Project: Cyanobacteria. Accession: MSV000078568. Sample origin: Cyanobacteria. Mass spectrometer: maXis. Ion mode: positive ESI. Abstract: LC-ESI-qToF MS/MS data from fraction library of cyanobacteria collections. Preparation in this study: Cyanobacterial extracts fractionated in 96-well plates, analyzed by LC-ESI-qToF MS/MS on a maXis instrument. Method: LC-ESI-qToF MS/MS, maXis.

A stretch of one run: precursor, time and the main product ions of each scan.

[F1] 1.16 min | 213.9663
ProductMz|RelativeIntensity [%]
195.074|6
194.996|8
178.007|8
177.010|5
176.008|22
175.064|8
173.108|6
167.075|10
156.961|7
155.010|7
147.001|13
146.007|100
138.001|15
137.001|45
136.970|7
135.050|8
128.952|6
116.006|22
115.040|7
112.044|7
109.100|6
107.000|35
103.003|9
99.132|7
98.992|6
97.994|14

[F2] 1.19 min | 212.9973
ProductMz|RelativeIntensity [%]
211.144|6
204.962|4
197.119|5
194.987|5
194.108|5
185.995|5
177.009|16
176.007|37
173.978|5
169.135|5
166.071|5
162.929|4
153.128|5
153.096|5
147.965|5
147.004|16
146.006|100
145.977|5
142.992|4
137.028|6
137.002|86
136.057|5
135.051|9
134.979|6
129.989|5
125.011|14
123.061|5
119.102|7
116.885|5
116.004|21
106.999|40
106.036|5
101.003|6
97.994|18
50.933|5

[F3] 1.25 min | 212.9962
ProductMz|RelativeIntensity [%]
211.092|6
203.024|8
196.957|6
192.973|8
182.943|5
177.002|9
176.007|17
147.004|14
146.006|100
139.163|6
137.998|15
137.159|7
137.001|91
135.056|8
130.148|6
125.987|8
125.008|8
116.005|25
113.106|6
107.991|7
106.999|24
98.992|8
97.994|14

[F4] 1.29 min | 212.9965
ProductMz|RelativeIntensity [%]
211.141|5
197.046|4
192.943|4
191.002|5
182.121|4
178.197|5
177.008|6
176.008|31
174.938|6
159.076|4
158.049|6
155.012|14
153.108|4
152.948|5
147.889|4
147.003|9
146.006|100
145.021|5
143.037|5
140.868|6
137.999|9
137.001|78
135.052|9
134.979|10
126.922|5
125.008|6
118.023|5
117.007|5
116.964|5
116.005|37
107.027|5
107.000|27
97.994|24
97.941|4
71.952|5
52.059|6

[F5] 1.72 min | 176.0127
ProductMz|RelativeIntensity [%]
158.965|6
158.121|5
148.002|8
147.005|7
146.118|5
146.096|6
146.007|100
145.940|7
140.105|6
140.011|13
138.993|6
138.141|9
137.997|6
137.000|34
134.921|5
132.959|6
132.011|9
128.990|9
125.011|14
124.990|6
119.999|8
117.004|15
116.006|91
110.913|7
108.995|5
107.998|8
107.063|7
107.000|79
101.002|26
100.078|6
98.991|6
97.993|70
93.070|9
89.980|9

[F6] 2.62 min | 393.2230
ProductMz|RelativeIntensity [%]
375.159|100
354.071|65
331.989|94
317.206|95
315.051|76
311.164|58
305.090|63
300.365|97
299.114|63
297.085|52
294.863|56
291.058|63
280.014|58
277.105|61
262.952|90
251.026|73
224.018|60
206.171|74
199.054|71
176.983|74
176.111|84
164.064|63
162.972|87
162.087|89
162.052|74
160.095|61
153.032|71
152.029|71
149.019|56
140.967|76
140.146|58
127.046|68
110.102|81

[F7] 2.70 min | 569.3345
ProductMz|RelativeIntensity [%]
567.301|66
566.246|71
554.165|44
545.543|47
536.234|58
511.172|43
505.149|59
482.467|61
474.230|55
474.191|48
471.880|46
455.063|55
447.042|43
445.143|100
433.462|53
433.151|57
419.133|47
412.467|46
407.178|51
375.140|44
364.104|48
346.045|56
335.186|61
335.146|43
310.925|46
303.993|44
298.141|46
287.029|44
276.185|67
260.097|53
247.163|62
235.099|42
183.123|57
182.096|54
168.087|57
129.020|53

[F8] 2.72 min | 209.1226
ProductMz|RelativeIntensity [%]
207.144|73
202.998|62
200.080|64
191.105|100
189.070|62
188.994|60
186.008|56
183.150|73
180.118|56
180.075|73
169.102|82
168.959|73
167.106|75
162.095|63
161.037|59
161.010|64
152.077|74
151.073|62
151.005|55
149.053|88
148.081|71
147.080|60
146.003|69
145.038|63
143.025|70
141.980|71
139.002|74
138.123|66
137.054|60
134.980|71
133.100|59
132.051|56
126.014|73
125.986|71
123.083|70
123.041|78

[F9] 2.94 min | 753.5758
ProductMz|RelativeIntensity [%]
751.539|100
714.283|56
656.245|64
644.594|72
551.273|55
529.677|56
510.802|74
510.283|55
505.268|56
496.256|55
466.319|54
457.137|60
447.221|55
423.222|74
422.213|59
417.179|55
405.196|62
385.097|68
379.169|55
378.120|61
377.741|66
377.153|61
364.175|62
358.152|67
356.745|54
350.202|61
333.181|60
327.160|56
316.158|63
298.110|70
280.136|63
274.096|55
273.154|64
220.032|59
160.069|54
157.100|72

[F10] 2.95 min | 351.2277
ProductMz|RelativeIntensity [%]
349.197|100
349.159|15
337.269|11
331.185|21
321.133|10
308.145|11
307.015|11
303.680|16
300.105|12
289.925|10
289.176|11
286.217|10
285.122|16
280.145|11
277.133|11
273.143|14
267.091|10
262.126|13
257.081|11
252.807|10
244.060|11
242.025|10
239.125|10
233.110|13
230.052|13
223.098|9
216.051|12
195.090|11
195.053|10
193.115|11
189.002|10
170.159|17
153.071|10
121.067|11
120.057|10
105.070|11

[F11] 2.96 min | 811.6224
ProductMz|RelativeIntensity [%]
809.582|58
807.834|52
794.818|51
783.789|60
767.597|64
671.189|52
664.190|53
648.875|51
606.249|52
488.587|52
488.292|53
481.104|64
479.687|50
471.805|50
448.347|54
428.195|51
426.201|47
422.214|100
407.204|47
406.667|54
363.159|47
349.202|61
341.168|88
332.169|49
328.134|50
305.104|50
284.093|51
277.111|47
253.074|57
249.084|49
242.967|49
238.085|54
223.131|60
185.796|51
161.050|48
150.058|49

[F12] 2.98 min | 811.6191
ProductMz|RelativeIntensity [%]
809.577|100
808.236|40
768.241|36
767.597|47
688.390|40
607.185|37
551.133|36
529.283|40
509.270|39
483.166|50
471.110|37
467.299|46
466.178|37
465.233|40
463.252|42
462.276|40
451.225|53
448.316|37
439.776|45
427.195|36
421.788|36
365.174|39
338.267|37
324.228|40
300.171|38
295.149|36
290.145|38
289.183|40
284.211|36
231.104|41
229.160|41
226.152|47
225.156|40
221.126|41
203.102|38
137.056|42

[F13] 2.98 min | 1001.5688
ProductMz|RelativeIntensity [%]
987.909|57
967.496|57
957.497|100
907.309|58
872.197|58
850.591|57
717.301|72
675.711|56
673.282|56
601.232|54
593.398|62
587.297|67
570.138|58
569.188|56
568.263|68
546.258|75
539.309|67
535.214|56
531.235|65
516.331|68
448.043|56
421.094|54
379.181|62
304.093|56
293.142|58
289.089|66
270.140|76
252.275|66
243.101|56
235.107|72
231.994|56
191.107|63
179.109|62
174.127|62
124.111|72
95.048|65

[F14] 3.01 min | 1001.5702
ProductMz|RelativeIntensity [%]
955.682|73
893.350|92
838.344|91
773.467|75
742.718|70
731.272|72
708.228|69
660.380|69
649.215|72
648.394|81
624.242|69
613.373|75
613.265|72
600.291|70
560.124|72
555.294|75
516.141|67
505.147|88
495.401|64
484.111|70
454.052|72
428.685|67
412.280|100
409.187|75
385.187|66
384.188|69
381.187|67
357.060|67
343.211|64
307.182|66
287.093|66
265.166|66
253.126|73
231.137|67
170.110|84
125.100|84

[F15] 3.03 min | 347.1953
ProductMz|RelativeIntensity [%]
345.230|45
345.164|100
344.279|28
327.209|36
327.011|32
323.709|29
309.296|34
303.188|31
299.130|39
295.204|28
293.153|31
273.739|32
258.169|34
221.153|28
214.112|31
194.093|30
194.005|38
184.075|29
183.072|29
177.120|29
169.915|29
166.093|29
162.066|29
161.027|29
153.054|28
149.060|28
144.868|30
136.993|31
134.979|28
127.043|36
125.133|36
121.067|33
108.948|31
96.079|32
95.047|34
67.043|28

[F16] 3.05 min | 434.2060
ProductMz|RelativeIntensity [%]
432.233|100
432.181|20
431.237|16
418.348|9
416.177|18
415.194|12
404.162|10
403.166|13
400.202|9
394.656|9
389.303|11
386.137|13
359.297|11
357.148|13
342.130|9
303.230|10
303.151|10
289.208|11
274.231|9
273.222|16
272.222|97
262.155|10
256.067|9
255.213|11
254.211|36
240.194|11
233.118|11
229.103|9
222.184|10
197.166|10
196.168|16
195.112|11
136.062|13
131.116|19
131.083|9
102.092|25

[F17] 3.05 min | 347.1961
ProductMz|RelativeIntensity [%]
345.283|86
345.124|82
330.100|45
328.171|44
317.170|47
307.169|58
302.136|52
299.151|50
285.185|51
285.151|83
283.166|51
277.144|51
270.153|44
251.042|52
250.197|51
249.151|80
233.116|56
228.098|46
225.106|44
221.111|48
209.121|58
203.142|100
197.098|51
170.152|43
158.159|53
157.058|61
152.144|51
149.099|44
143.006|58
142.120|46
137.131|44
123.046|50
121.067|60
116.056|51
107.050|44
105.069|45

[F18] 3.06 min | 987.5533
ProductMz|RelativeIntensity [%]
969.736|69
843.522|68
839.533|56
810.977|73
725.372|68
718.225|57
669.347|79
616.290|60
539.279|79
493.173|56
485.222|75
465.212|59
435.353|73
434.257|64
428.244|59
427.175|68
413.178|68
409.113|56
405.313|57
385.207|59
368.254|62
367.205|54
361.114|56
359.313|68
309.107|57
281.230|58
265.173|57
244.144|67
241.218|75
207.138|57
189.160|68
187.149|64
184.064|63
159.117|100
143.080|54
137.094|57

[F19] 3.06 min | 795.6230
ProductMz|RelativeIntensity [%]
793.581|100
791.604|30
777.474|26
773.600|32
753.614|41
751.602|43
622.748|28
603.495|31
540.244|26
507.199|36
500.247|32
488.729|28
485.181|27
467.224|41
448.739|31
438.180|26
435.137|28
432.242|39
424.210|38
411.234|25
409.217|28
381.195|28
376.250|33
347.074|25
265.134|26
263.174|27
239.149|26
223.146|32
221.085|25
218.074|26
215.114|25
207.035|27
191.070|28
177.123|27
167.077|27
96.093|34

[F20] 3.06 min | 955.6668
ProductMz|RelativeIntensity [%]
953.681|89
935.674|70
912.538|100
827.132|76
734.446|73
732.404|78
568.325|71
558.149|81
522.290|79
519.266|71
509.258|97
487.225|79
460.328|71
442.159|76
432.207|70
425.187|70
422.184|70
394.222|87
394.194|70
392.757|87
391.209|83
369.095|79
359.173|76
358.962|100
357.118|71
325.146|86
313.189|78
285.044|70
263.164|76
261.955|81
217.123|83
207.146|70
201.128|76
192.042|90
152.071|78
151.074|70

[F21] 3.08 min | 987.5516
ProductMz|RelativeIntensity [%]
985.561|71
984.499|67
971.772|93
812.798|69
763.232|76
715.284|67
633.385|66
626.189|70
622.252|81
581.258|76
576.208|64
575.334|67
556.205|64
554.271|83
527.283|66
464.183|70
431.232|67
407.174|69
403.173|66
402.159|64
393.223|77
387.276|69
369.079|86
340.163|69
323.180|73
321.176|64
313.108|71
292.207|100
265.108|70
249.185|96
243.207|69
189.158|64
145.864|64
137.096|86
135.112|64
131.074|81

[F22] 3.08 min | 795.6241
ProductMz|RelativeIntensity [%]
793.585|100
791.612|93
773.637|60
769.169|40
755.617|60
752.610|60
751.607|64
725.554|38
719.489|37
701.552|44
573.241|37
572.279|37
572.160|37
530.246|42
447.388|38
441.212|39
435.245|60
431.197|43
427.207|43
422.251|36
410.214|37
409.220|70
404.269|41
397.214|41
396.219|59
395.242|59
387.272|45
385.227|36
370.151|37
325.096|37
297.214|36
259.123|36
243.172|36
186.141|40
125.055|35
123.114|37

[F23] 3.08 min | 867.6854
ProductMz|RelativeIntensity [%]
865.627|89
863.615|40
841.940|39
709.279|45
596.239|39
509.743|37
509.256|38
502.732|50
496.200|39
493.231|41
484.200|46
467.318|39
465.228|37
459.236|44
452.101|40
450.208|37
442.318|38
435.187|100
433.777|41
422.230|41
417.249|42
396.758|41
393.191|37
378.752|38
349.168|37
346.748|45
345.172|45
340.141|43
330.232|40
318.131|38
316.094|39
257.125|68
253.111|39
242.162|38
230.092|39
171.085|42

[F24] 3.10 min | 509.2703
ProductMz|RelativeIntensity [%]
507.236|47
502.791|37
501.748|40
501.302|43
501.253|39
500.747|64
475.007|39
471.133|39
462.766|40
462.317|38
461.866|69
427.180|37
418.263|38
414.766|44
374.274|46
355.691|38
344.163|43
343.657|37
323.182|39
319.663|43
308.199|40
287.133|60
285.754|38
279.125|51
278.127|100
272.800|40
269.127|57
266.127|45
265.164|43
251.107|38
220.095|46
201.053|46
183.081|40
157.100|42
126.003|39
109.101|37

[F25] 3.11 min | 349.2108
ProductMz|RelativeIntensity [%]
347.257|19
347.184|100
347.142|20
330.161|20
317.165|25
309.048|19
287.122|20
285.149|19
281.089|21
277.185|19
275.164|19
269.138|19
241.163|23
237.175|21
228.106|27
225.095|23
214.094|21
207.131|19
207.100|28
204.105|22
197.049|19
192.117|18
192.068|19
191.098|22
189.054|31
187.120|19
186.087|21
181.126|20
176.074|19
175.001|19
161.096|18
159.082|18
145.061|19
139.039|21
121.065|19
117.072|19

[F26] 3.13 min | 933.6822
ProductMz|RelativeIntensity [%]
917.640|55
916.642|70
915.646|86
899.637|47
898.639|81
897.632|100
884.632|31
879.621|46
861.626|55
849.594|37
791.608|32
789.597|42
722.901|31
681.544|35
663.538|60
645.527|50
627.514|37
580.229|30
489.369|34
473.248|31
355.260|38
343.266|33
321.249|30
311.039|31
295.133|33
255.174|39
225.168|31
211.138|31
209.116|33
203.183|33
187.147|34
173.135|46
159.115|38
147.115|42
135.118|40
121.101|48

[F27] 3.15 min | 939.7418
ProductMz|RelativeIntensity [%]
937.693|100
904.397|26
899.688|38
895.553|23
868.645|33
862.768|23
849.548|28
692.938|33
595.255|23
556.150|25
526.141|26
483.313|22
459.234|25
442.223|25
436.199|28
426.137|24
424.193|26
419.232|23
417.344|22
414.268|22
392.270|25
387.760|25
361.161|23
327.063|22
323.199|26
297.088|25
263.207|31
243.145|27
209.125|27
195.141|25
189.161|27
183.121|28
151.040|28
147.994|29
146.107|26
95.090|32

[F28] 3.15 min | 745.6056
ProductMz|RelativeIntensity [%]
742.332|31
728.581|78
727.567|100
711.577|35
710.559|52
709.559|50
707.546|36
691.557|57
674.532|33
673.534|40
655.520|42
535.732|30
479.384|41
478.343|32
415.282|39
414.286|42
395.204|34
384.291|42
304.029|29
231.211|40
229.197|41
216.101|29
189.160|40
189.019|30
187.146|43
175.146|39
157.103|28
149.131|40
145.101|32
131.081|43
127.057|28
123.116|42
123.079|39
121.101|45
107.088|31
98.861|30

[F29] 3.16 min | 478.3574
ProductMz|RelativeIntensity [%]
476.202|100
475.247|65
472.344|67
470.339|69
460.324|90
452.322|66
451.842|62
451.323|94
446.249|61
442.307|65
433.264|75
415.298|84
411.241|61
401.791|61
401.757|69
392.909|61
390.660|81
386.131|61
367.252|60
360.235|61
337.739|69
303.193|61
299.081|61
283.217|63
279.087|66
278.186|66
277.155|62
273.107|60
266.114|72
263.175|66
223.161|63
154.129|61
135.082|60
134.097|83
133.100|64
123.114|98

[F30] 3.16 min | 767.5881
ProductMz|RelativeIntensity [%]
765.434|51
755.603|100
753.584|94
752.570|63
751.569|77
735.574|70
717.567|60
697.546|59
689.324|46
682.552|47
663.533|45
643.509|74
599.403|37
499.296|40
447.334|42
445.212|40
415.222|37
412.259|39
394.196|42
377.241|43
361.259|43
357.367|40
347.183|55
310.173|40
283.140|40
281.225|49
251.174|41
229.190|44
204.196|42
195.160|49
175.147|50
173.141|65
157.104|45
133.105|94
131.086|65
113.102|44

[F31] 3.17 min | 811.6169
ProductMz|RelativeIntensity [%]
809.572|100
809.080|11
807.567|11
794.578|14
793.575|18
789.608|14
773.617|10
767.581|12
755.588|9
742.218|9
711.545|12
689.240|9
597.043|10
496.224|9
474.184|9
463.799|10
428.292|9
427.233|12
421.223|10
417.226|10
414.277|9
405.287|9
399.209|9
397.255|10
388.782|9
387.763|13
387.267|9
381.185|9
375.211|10
312.152|9
311.120|11
307.156|9
266.079|9
263.243|9
232.053|11
123.123|9

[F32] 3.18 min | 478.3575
ProductMz|RelativeIntensity [%]
476.218|86
475.273|60
470.335|67
469.341|100
463.131|61
460.860|63
446.830|61
443.320|61
442.826|59
440.297|71
433.748|59
424.820|65
406.297|61
402.096|70
398.236|77
388.790|58
388.292|59
385.220|60
382.799|63
371.282|67
370.182|60
349.203|69
332.312|60
287.179|61
274.189|69
261.099|90
259.130|75
206.037|71
193.117|63
192.043|64
188.077|66
167.073|75
153.101|59
139.039|67
134.096|60
101.052|70

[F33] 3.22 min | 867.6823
ProductMz|RelativeIntensity [%]
865.635|100
865.516|14
865.446|14
865.145|20
864.631|18
864.340|14
863.966|16
857.445|16
849.651|12
796.593|23
779.565|15
761.545|12
719.710|13
692.357|13
608.630|14
569.846|13
494.187|12
471.242|13
444.838|14
442.298|25
427.230|22
419.313|12
416.653|13
388.790|15
384.233|14
375.253|12
369.276|14
368.190|12
324.233|12
315.204|16
289.175|13
273.201|13
269.138|12
185.136|15
155.097|12
146.076|12

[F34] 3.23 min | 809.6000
ProductMz|RelativeIntensity [%]
807.550|100
799.895|32
792.556|50
791.563|74
791.465|30
779.596|40
748.470|37
741.383|33
675.813|29
629.332|29
608.233|29
491.192|28
450.188|30
445.203|29
443.324|38
423.210|39
419.293|32
411.221|47
403.106|28
393.228|47
379.761|32
375.288|34
369.092|28
365.154|28
345.210|32
339.141|30
300.700|27
294.064|27
275.089|33
205.164|29
187.076|34
163.113|28
149.102|35
137.094|32
125.096|31
91.054|30

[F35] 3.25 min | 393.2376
ProductMz|RelativeIntensity [%]
391.209|100
367.279|17
350.294|26
347.124|18
342.789|21
341.777|26
341.276|43
335.188|19
335.159|18
332.267|25
329.168|17
323.271|18
313.243|19
310.257|18
295.219|18
295.147|17
294.065|20
289.178|18
283.174|18
261.210|19
260.066|17
249.145|17
246.036|18
233.127|19
227.004|21
226.156|19
224.173|17
213.115|18
199.068|19
189.129|17
163.067|17
147.080|18
143.095|19
143.069|17
135.115|21
117.981|19

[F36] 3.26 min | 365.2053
ProductMz|RelativeIntensity [%]
363.209|2
363.178|7
348.186|3
347.182|3
332.192|3
331.187|6
329.174|2
320.154|3
319.152|21
317.135|8
301.140|4
290.148|2
289.175|3
287.164|5
286.114|2
278.149|4
263.125|5
262.150|4
261.146|17
260.139|3
255.148|2
253.137|2
245.114|3
233.112|3
232.165|3
231.108|2
219.096|2
208.101|10
207.099|100
205.085|10
195.101|4
171.120|2
165.051|4
151.082|2
135.041|3
134.099|2

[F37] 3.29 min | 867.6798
ProductMz|RelativeIntensity [%]
865.636|100
864.586|15
826.535|17
825.549|14
809.526|11
797.607|11
796.589|29
795.592|27
701.919|10
699.433|11
698.930|16
664.123|11
635.829|11
550.156|11
540.349|11
527.284|11
514.257|28
486.473|11
480.259|11
476.214|10
473.214|10
466.240|18
458.979|11
377.227|10
361.203|13
323.099|11
289.131|10
243.146|10
243.081|12
234.042|11
187.128|13
181.129|11
179.129|10
141.093|11
137.095|12
124.110|13

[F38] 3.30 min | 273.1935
ProductMz|RelativeIntensity [%]
271.188|100
256.266|19
255.184|19
247.215|23
245.139|73
236.108|26
230.093|18
227.127|66
223.082|19
220.096|21
215.144|17
212.062|18
211.066|19
207.036|20
204.083|17
201.042|18
191.104|28
189.088|19
182.120|21
173.062|18
167.106|25
162.973|18
161.094|17
160.085|20
159.081|20
158.117|19
152.113|22
149.123|18
143.123|22
143.085|22
135.114|19
131.109|25
121.096|18
111.042|18
105.065|20
91.057|21

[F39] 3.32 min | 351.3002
ProductMz|RelativeIntensity [%]
349.197|100
335.217|8
333.205|20
332.199|9
331.186|13
317.213|10
305.172|12
303.157|11
297.247|8
295.127|8
287.165|22
279.194|7
277.123|8
276.206|9
273.148|8
262.152|20
261.152|7
246.237|9
245.080|9
240.223|8
229.177|7
222.137|8
207.135|10
207.097|21
206.130|8
203.108|8
201.172|8
199.142|8
195.041|7
174.105|7
166.213|8
155.179|8
135.119|8
135.082|8
131.090|8
123.114|9

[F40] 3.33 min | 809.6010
ProductMz|RelativeIntensity [%]
807.571|27
807.410|13
807.075|11
806.561|17
802.116|13
794.586|12
793.576|24
792.566|53
791.566|100
787.286|11
785.110|11
783.171|13
775.560|15
773.553|11
725.484|11
722.715|11
709.520|16
592.880|11
504.226|12
465.213|16
425.239|16
413.270|16
409.213|18
408.072|12
407.249|11
397.276|14
393.222|17
379.277|11
377.744|13
365.192|15
345.714|11
342.204|11
252.127|11
245.114|13
165.093|11
122.070|12
